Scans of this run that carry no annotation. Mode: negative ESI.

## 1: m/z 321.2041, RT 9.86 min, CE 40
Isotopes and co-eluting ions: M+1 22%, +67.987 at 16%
large (>30%): m/z 253.217
medium (10-30%): m/z 96.960; 218.023; 277.258
small (<10%): m/z 158.997; 159.031; 261.000; 275.239; 282.347

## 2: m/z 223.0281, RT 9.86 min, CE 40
large (>30%): m/z 223.028
small (<10%): m/z 74.990; 93.000; 112.986; 149.009; 182.990; 202.993; 206.996

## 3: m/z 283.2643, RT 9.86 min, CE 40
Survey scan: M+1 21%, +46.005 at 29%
large (>30%): m/z 283.268
small (<10%): m/z 98.982; 114.138; 159.007; 214.995; 216.991; 223.004; 262.995; 266.966; 268.040

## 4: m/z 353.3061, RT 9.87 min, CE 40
large (>30%): m/z 353.311
medium (10-30%): m/z 96.959; 148.957; 239.238; 285.244
small (<10%): m/z 110.061; 120.962; 203.788; 216.946; 216.991; 292.989; 300.978; 301.011; 309.285; 312.995; 332.997; 337.218

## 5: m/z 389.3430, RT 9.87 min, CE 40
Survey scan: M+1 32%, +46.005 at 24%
large (>30%): m/z 389.344
small (<10%): m/z 81.034; 123.044; 124.047; 131.134; 214.765; 214.800; 214.835; 214.870; 214.904; 214.927; 214.947; 214.955; 253.219; 297.973; 300.991; 328.993; 347.331

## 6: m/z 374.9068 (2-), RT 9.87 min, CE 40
large (>30%): m/z 102.955; 214.882; 214.920; 221.611; 221.633; 300.975; 301.010
medium (10-30%): m/z 55.503; 66.108; 67.816; 107.967; 128.041; 142.146; 214.958

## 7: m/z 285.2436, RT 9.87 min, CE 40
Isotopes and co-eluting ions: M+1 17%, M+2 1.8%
large (>30%): m/z 239.238; 285.243
small (<10%): m/z 148.956; 237.222; 267.232

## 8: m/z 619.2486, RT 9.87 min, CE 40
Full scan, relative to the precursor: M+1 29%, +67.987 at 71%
large (>30%): m/z 213.818
medium (10-30%): m/z 213.794; 255.236; 301.000; 483.281
small (<10%): m/z 152.996; 161.999; 166.099; 237.250

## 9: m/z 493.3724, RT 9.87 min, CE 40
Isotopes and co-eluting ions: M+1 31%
large (>30%): m/z 493.373
small (<10%): m/z 51.998; 54.916; 57.994; 112.985; 152.996; 243.773; 248.964; 266.265; 300.980; 303.349; 337.186; 347.870; 351.198; 365.214

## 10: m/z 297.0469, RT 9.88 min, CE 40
large (>30%): m/z 149.009; 297.047
medium (10-30%): m/z 160.975; 264.985
small (<10%): m/z 89.042; 92.928; 102.956; 116.986; 122.951; 132.980; 200.999; 209.003; 223.029; 228.990; 251.241; 256.988; 276.993; 281.020

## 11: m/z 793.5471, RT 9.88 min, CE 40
large (>30%): m/z 216.012
medium (10-30%): m/z 279.235; 281.250; 300.996; 365.331; 564.049
small (<10%): m/z 82.062

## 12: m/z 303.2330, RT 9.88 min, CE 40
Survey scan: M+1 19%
large (>30%): m/z 79.956; 112.986
medium (10-30%): m/z 80.964; 121.864; 166.925; 216.991; 259.246; 262.994; 282.983; 300.097; 300.975; 301.011

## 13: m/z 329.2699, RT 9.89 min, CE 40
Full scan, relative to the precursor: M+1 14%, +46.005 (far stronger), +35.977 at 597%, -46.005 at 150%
large (>30%): m/z 301.001; 329.270
medium (10-30%): m/z 72.992
small (<10%): m/z 64.981; 90.932; 91.125; 146.923; 192.930; 240.992; 268.986; 288.993

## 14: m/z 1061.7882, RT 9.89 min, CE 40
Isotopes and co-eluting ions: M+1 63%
large (>30%): m/z 300.981; 301.039
medium (10-30%): m/z 419.304; 711.094; 711.308; 933.307

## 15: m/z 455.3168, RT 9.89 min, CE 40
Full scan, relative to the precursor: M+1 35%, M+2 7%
large (>30%): m/z 395.295; 411.327; 455.317
medium (10-30%): m/z 109.065; 112.984; 355.301
small (<10%): m/z 69.034; 114.990; 180.974; 248.964; 250.968; 300.979; 339.273; 353.286; 367.306; 377.290; 383.293; 383.341

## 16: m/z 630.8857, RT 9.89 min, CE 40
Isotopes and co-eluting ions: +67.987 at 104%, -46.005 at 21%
large (>30%): m/z 214.192
medium (10-30%): m/z 300.979
small (<10%): m/z 105.906; 150.124

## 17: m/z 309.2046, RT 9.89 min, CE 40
large (>30%): m/z 96.959; 104.953; 241.217
small (<10%): m/z 79.957; 110.976; 112.986; 204.992; 215.885; 224.997; 232.822; 240.933; 240.990; 241.191; 265.258; 288.991; 291.198; 300.969; 301.011

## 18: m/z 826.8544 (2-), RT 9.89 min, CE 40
large (>30%): m/z 279.233; 766.540
medium (10-30%): m/z 216.172
small (<10%): m/z 168.042; 277.217; 279.197; 281.249; 300.999; 504.310

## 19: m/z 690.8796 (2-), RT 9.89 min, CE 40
large (>30%): m/z 255.233; 300.985
medium (10-30%): m/z 152.995
small (<10%): m/z 107.622; 158.878; 192.598; 272.752; 335.532; 434.270; 710.686

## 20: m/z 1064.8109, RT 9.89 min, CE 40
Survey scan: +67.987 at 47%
large (>30%): m/z 295.684; 301.006; 559.598; 710.620
medium (10-30%): m/z 118.989; 142.025; 184.869

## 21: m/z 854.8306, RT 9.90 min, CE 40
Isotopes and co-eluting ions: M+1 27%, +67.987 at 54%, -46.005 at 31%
large (>30%): m/z 300.744; 300.966; 301.014; 301.091

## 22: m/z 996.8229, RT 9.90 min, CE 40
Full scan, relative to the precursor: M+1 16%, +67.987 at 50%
large (>30%): m/z 204.981; 233.932; 276.177; 300.974; 301.015; 403.779; 765.438; 923.110

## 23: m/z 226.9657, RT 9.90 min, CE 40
large (>30%): m/z 130.983; 158.978
medium (10-30%): m/z 102.988; 114.988; 142.992
small (<10%): m/z 70.998; 86.994; 92.995; 152.997; 163.001; 178.995; 181.073; 187.002; 187.020; 206.990; 207.009; 210.976; 213.907

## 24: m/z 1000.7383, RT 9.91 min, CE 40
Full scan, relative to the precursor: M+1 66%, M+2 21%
large (>30%): m/z 279.233; 1000.737
medium (10-30%): m/z 78.958
small (<10%): m/z 152.995; 279.197; 300.971; 301.010

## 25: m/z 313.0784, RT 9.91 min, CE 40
large (>30%): m/z 91.021; 283.264
medium (10-30%): m/z 74.990; 255.233
small (<10%): m/z 93.000; 146.961; 174.956; 176.962; 252.991; 264.990; 272.997; 297.052; 300.977

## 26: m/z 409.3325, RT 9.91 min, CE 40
large (>30%): m/z 78.958; 152.995; 409.336
medium (10-30%): m/z 213.966
small (<10%): m/z 96.969; 152.975; 171.008; 255.236; 300.977; 363.327

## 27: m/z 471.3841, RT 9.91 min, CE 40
large (>30%): m/z 83.049; 123.044; 125.060; 427.323; 471.390
medium (10-30%): m/z 81.033; 300.973; 301.014
small (<10%): m/z 69.034; 107.049; 109.066; 112.985; 254.989; 273.153; 355.300; 409.318; 427.381; 451.010

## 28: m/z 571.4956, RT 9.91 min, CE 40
large (>30%): m/z 78.958; 152.995; 213.852; 213.873; 213.895; 241.014; 241.216; 255.233; 301.001
medium (10-30%): m/z 213.824; 213.924; 309.372; 436.528
small (<10%): m/z 192.947

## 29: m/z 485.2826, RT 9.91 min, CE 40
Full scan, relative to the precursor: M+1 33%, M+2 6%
large (>30%): m/z 485.283
small (<10%): m/z 53.920; 53.923; 62.963; 78.958; 280.127; 301.000; 421.315; 469.251; 470.263

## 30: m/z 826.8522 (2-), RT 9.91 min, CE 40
large (>30%): m/z 279.233; 766.540
medium (10-30%): m/z 213.377
small (<10%): m/z 168.042; 213.351; 224.069; 277.217; 281.248; 300.991

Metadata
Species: Triticum aestivum
Mass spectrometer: Thermo Q Exactive HF-X Orbitrap
Preparation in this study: Grains (100 mg) ground in liquid nitrogen, extracted with 80% methanol, diluted to 53% methanol. Hypersil Gold C18 column, 12-min gradient, Q Exactive HF-X, positive and negative polarity.
Extract: 80% methanol
Material: grain
Method: negative polarity, C18
Strain: Zhengmai 7698
Run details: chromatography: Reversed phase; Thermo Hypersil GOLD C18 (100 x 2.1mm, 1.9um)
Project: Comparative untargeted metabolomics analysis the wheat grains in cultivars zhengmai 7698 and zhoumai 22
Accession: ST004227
